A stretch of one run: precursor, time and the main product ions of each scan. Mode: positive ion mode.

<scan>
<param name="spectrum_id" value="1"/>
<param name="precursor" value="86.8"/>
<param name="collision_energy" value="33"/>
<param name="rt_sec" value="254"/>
<productMz>86.9 68.9</productMz>
<int>100 1</int>
</scan>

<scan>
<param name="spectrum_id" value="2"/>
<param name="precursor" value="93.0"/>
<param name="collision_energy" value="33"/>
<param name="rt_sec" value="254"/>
<productMz>92.9 60.8</productMz>
<int>100 1</int>
</scan>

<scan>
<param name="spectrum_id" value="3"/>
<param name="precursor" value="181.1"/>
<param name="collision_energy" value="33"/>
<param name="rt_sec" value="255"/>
<productMz>164.0 163.0 161.9 161.0 149.1 135.0 134.0 133.0 132.1</productMz>
<int>2 32 4 2 4 17 100 58 5</int>
</scan>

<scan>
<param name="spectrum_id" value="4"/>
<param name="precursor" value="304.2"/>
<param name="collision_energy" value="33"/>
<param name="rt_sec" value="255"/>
<productMz>288.1 286.9 286.3 285.2 199.0 111.0</productMz>
<int>3 100 16 6 21 2</int>
</scan>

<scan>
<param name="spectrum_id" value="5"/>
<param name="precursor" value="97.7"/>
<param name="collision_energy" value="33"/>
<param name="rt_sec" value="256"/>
<productMz>97.9 68.9 54.7</productMz>
<int>100 3 3</int>
</scan>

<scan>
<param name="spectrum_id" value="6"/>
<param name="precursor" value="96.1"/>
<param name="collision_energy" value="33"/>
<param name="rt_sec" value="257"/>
<productMz>95.8 95.0</productMz>
<int>100 52</int>
</scan>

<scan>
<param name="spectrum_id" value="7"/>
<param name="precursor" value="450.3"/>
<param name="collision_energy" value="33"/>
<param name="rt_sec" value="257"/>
<productMz>433.4</productMz>
<int>100</int>
</scan>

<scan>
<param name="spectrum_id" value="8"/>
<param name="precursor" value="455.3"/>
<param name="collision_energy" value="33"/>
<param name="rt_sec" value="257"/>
<productMz>437.3 412.4 411.3 410.4 399.4 386.3 385.2 367.3 328.3 327.3 321.3 311.2 309.1 293.4</productMz>
<int>18 6 57 4 4 3 18 14 10 100 4 9 3 17</int>
</scan>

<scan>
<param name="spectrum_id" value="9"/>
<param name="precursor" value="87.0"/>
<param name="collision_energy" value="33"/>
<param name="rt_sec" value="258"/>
<productMz>86.8 69.0</productMz>
<int>100 1</int>
</scan>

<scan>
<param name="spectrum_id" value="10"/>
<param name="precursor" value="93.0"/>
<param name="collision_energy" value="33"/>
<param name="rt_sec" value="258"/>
<productMz>92.9 90.9 74.8 60.8</productMz>
<int>100 1 1 1</int>
</scan>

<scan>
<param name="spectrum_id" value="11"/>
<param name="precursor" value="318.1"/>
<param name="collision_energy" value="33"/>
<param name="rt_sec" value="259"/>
<productMz>301.2 300.3 299.2 289.4 283.2 282.5 271.1 265.2 247.2 229.2 225.2 185.0 167.1</productMz>
<int>3 4 2 3 100 11 2 93 63 4 3 85 8</int>
</scan>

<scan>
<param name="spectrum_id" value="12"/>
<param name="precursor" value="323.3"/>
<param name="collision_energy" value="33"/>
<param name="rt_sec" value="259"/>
<productMz>306.2 305.2 291.3 290.6 288.4 287.4 254.3 253.1 225.2 208.3 207.1</productMz>
<int>16 100 8 3 2 5 3 21 7 3 19</int>
</scan>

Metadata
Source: Nicotiana tabacum
Sample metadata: method: LC-MS positive ion mode, Thermo LTQ; strain: White Burley; material: leaf
Study: M-CMV infected Nicotiana tabacum
Repository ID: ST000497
